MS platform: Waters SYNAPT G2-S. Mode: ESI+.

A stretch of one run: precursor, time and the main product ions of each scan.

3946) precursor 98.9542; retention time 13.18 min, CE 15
53.0430	27
53.9310	52
58.0564	27
63.0100	56
66.9026	60
68.0617	57
69.9883	44
72.0738	100
81.0227	89
83.9472	33
90.0710	26
91.9476	41
93.0838	27
93.9176	35

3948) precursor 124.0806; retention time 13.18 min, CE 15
51.6948	71
84.0730	100
118.3611	40

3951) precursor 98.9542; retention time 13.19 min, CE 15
61.5465	100

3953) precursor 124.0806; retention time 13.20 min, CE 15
54.9934	28
79.0465	37
95.0533	41
102.0400	100

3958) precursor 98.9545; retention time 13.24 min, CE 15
51.8138	100
59.4225	29

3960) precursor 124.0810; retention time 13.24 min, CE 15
94.0586	100
97.0660	64
124.0811	79

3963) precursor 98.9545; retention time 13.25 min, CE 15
99.0165	100

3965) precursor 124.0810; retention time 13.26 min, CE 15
95.0651	39
95.6521	100

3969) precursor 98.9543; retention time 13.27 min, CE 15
83.3421	100

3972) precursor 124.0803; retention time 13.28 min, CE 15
107.0608	100
124.0806	82

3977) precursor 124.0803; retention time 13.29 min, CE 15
96.0710	100
112.0704	69
124.0775	69

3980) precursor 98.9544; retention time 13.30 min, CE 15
62.1687	100
72.5011	38
86.0552	61
88.4766	48

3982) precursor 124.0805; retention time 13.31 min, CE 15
68.0383	32
71.3053	13
89.5055	20
105.1202	11
124.0805	100

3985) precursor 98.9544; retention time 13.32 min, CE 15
53.7097	100

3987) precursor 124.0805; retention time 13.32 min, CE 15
107.0511	100
124.0824	54

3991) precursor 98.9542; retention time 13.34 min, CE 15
67.4393	56
94.5097	100

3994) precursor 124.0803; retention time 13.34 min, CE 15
69.9584	83
82.4509	66
94.2305	55
108.0551	100

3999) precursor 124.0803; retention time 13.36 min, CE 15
83.0539	100
84.0728	57
109.0570	32
109.0665	19
124.0811	45

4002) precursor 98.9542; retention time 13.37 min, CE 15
50.9345	97
53.2673	53
71.6050	100
72.8532	55

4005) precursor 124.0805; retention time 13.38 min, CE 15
84.0559	44
106.9546	27
107.0531	100
124.0792	76

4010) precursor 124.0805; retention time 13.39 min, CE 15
83.0526	28
96.0495	60
108.0396	100
124.0786	49

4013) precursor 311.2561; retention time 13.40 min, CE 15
138.0786	15
159.0752	14
171.0844	25
225.1201	18
233.0595	9
248.9788	11
267.0822	9
281.0470	23
286.2535	28
296.8654	15
297.7637	21
299.2370	15
304.1269	10
311.2567	100

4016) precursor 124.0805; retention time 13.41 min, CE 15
80.0437	100
84.0651	33
109.0583	24
110.0632	33
111.0704	58
124.0821	63

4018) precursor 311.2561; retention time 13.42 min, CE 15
89.0100	8
179.0982	5
203.1802	23
217.0324	5
219.9240	6
240.0755	11
243.1160	5
251.0939	6
259.2406	9
265.0187	13
266.1053	5
281.0556	7
282.0511	6
311.2561	100

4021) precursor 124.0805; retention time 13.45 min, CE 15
81.1690	46
88.6164	44
96.0580	38
108.0613	35
124.0811	100

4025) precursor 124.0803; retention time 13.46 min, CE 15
123.0688	62
123.0876	100
124.0826	35

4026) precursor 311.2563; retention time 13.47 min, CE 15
98.0894	44
103.0475	43
105.0627	93
129.0672	58
149.0165	45
156.1328	86
159.0690	73
172.8555	50
193.0297	43
210.0715	49
214.0946	93
247.7332	54
272.0763	53
311.2546	100

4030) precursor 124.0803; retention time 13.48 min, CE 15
94.0560	59
99.0681	100

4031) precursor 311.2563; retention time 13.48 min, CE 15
79.0495	48
124.1054	30
135.0303	17
146.0895	50
147.0791	19
168.0048	28
212.1399	18
223.0727	19
223.8353	24
235.0059	21
267.7773	25
268.0797	20
269.1494	28
311.2544	100

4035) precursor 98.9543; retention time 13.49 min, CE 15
60.9610	64
70.5325	27
71.7529	22
88.0906	100
95.2997	42

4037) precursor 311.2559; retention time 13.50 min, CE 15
109.0454	77
125.9803	32
130.0252	45
140.0785	31
173.1102	47
182.0225	37
216.0797	32
225.0455	44
235.0917	44
247.0502	47
256.1342	59
264.9141	33
281.7414	46
311.2554	100

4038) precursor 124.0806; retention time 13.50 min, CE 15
85.0579	76
108.0582	100
111.9492	63

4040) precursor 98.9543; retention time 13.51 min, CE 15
81.5673	100

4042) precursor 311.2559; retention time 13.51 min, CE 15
105.0627	15
120.0858	24
121.0599	20
145.0964	18
147.9861	18
178.0671	32
207.0258	17
229.1386	19
243.0616	26
243.1341	16
256.1318	18
275.1345	15
285.1118	18
311.2565	100

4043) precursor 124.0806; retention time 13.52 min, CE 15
67.0359	37
67.0476	100
107.0546	98
108.0738	33
122.0659	81
124.0786	45

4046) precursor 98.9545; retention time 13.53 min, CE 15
67.2096	100
78.8111	76
89.7286	48

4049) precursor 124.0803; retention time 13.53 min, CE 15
97.0721	100
107.0569	57
124.0815	70

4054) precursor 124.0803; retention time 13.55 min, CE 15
109.0724	91
124.0792	100
124.0841	41

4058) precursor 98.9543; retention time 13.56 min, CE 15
59.8640	100
96.0201	85

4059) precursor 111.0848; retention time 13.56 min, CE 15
83.0545	98
87.9963	42
94.0406	56
100.9500	47
111.0841	100

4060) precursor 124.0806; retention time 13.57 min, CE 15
80.0074	22
80.0416	18
99.9511	26
107.0525	59
110.0517	41
124.0803	100

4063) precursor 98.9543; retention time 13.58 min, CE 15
50.5959	100
61.5773	32

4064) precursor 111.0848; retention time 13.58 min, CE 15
55.1566	48
76.4659	100
82.8519	48
98.9542	45

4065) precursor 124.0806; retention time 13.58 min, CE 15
81.0371	100
83.0526	93
85.0438	63
85.0696	53

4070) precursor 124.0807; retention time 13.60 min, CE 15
76.0840	58
107.0520	100
110.0620	54

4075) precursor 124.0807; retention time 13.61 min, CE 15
80.0446	53
97.0695	100
108.0483	49
109.0673	57

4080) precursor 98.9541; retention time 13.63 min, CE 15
68.4266	100

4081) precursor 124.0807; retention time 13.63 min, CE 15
68.0420	23
83.0522	100
111.0854	23
124.0806	99

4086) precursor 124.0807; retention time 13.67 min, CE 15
81.0473	55
93.0368	46
97.0710	41
110.0744	70
124.0797	100

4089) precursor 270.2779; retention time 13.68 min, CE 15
132.8824	19
158.1479	51
163.0325	14
186.0401	19
197.0336	16
213.0331	79
214.0369	29
226.0368	38
228.0352	23
230.8153	16
235.2468	16
241.0640	39
242.0697	65
270.2805	100

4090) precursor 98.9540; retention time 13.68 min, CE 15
72.8745	87
74.1729	53
90.0918	100

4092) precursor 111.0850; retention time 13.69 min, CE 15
70.0574	40
81.9289	27
111.0816	62
111.0854	100

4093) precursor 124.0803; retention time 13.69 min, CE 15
67.0218	11
83.0525	36
85.0435	11
95.0236	22
124.0817	100

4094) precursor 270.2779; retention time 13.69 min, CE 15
85.0684	22
158.1483	46
184.0306	70
199.0492	20
212.0566	20
213.0332	50
214.0339	37
215.0275	33
226.0411	19
241.0584	17
241.0647	65
242.0642	42
242.0696	38
270.2799	100

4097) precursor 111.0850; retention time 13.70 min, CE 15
64.2851	46
83.0564	68
111.0834	100

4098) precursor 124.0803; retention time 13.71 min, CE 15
96.0495	100
111.0858	82
124.0835	63

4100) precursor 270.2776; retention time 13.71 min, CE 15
75.9015	18
158.1472	30
165.0642	27
166.0633	18
184.0297	26
197.0350	13
210.9036	13
213.0332	41
225.0313	31
226.0329	17
241.0619	40
243.0613	16
267.8929	17
270.2783	100

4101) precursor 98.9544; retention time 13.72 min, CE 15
79.7847	100
88.8138	97

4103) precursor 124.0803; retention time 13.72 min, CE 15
83.0515	86
98.7793	54
107.6050	54
110.2374	96
124.0835	100

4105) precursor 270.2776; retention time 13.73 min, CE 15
95.0766	15
137.0751	18
142.0581	18
156.0836	16
158.1469	51
197.0379	29
199.0305	16
213.0333	47
214.0371	30
226.0380	33
239.0433	18
241.0656	31
242.0693	58
270.2769	100
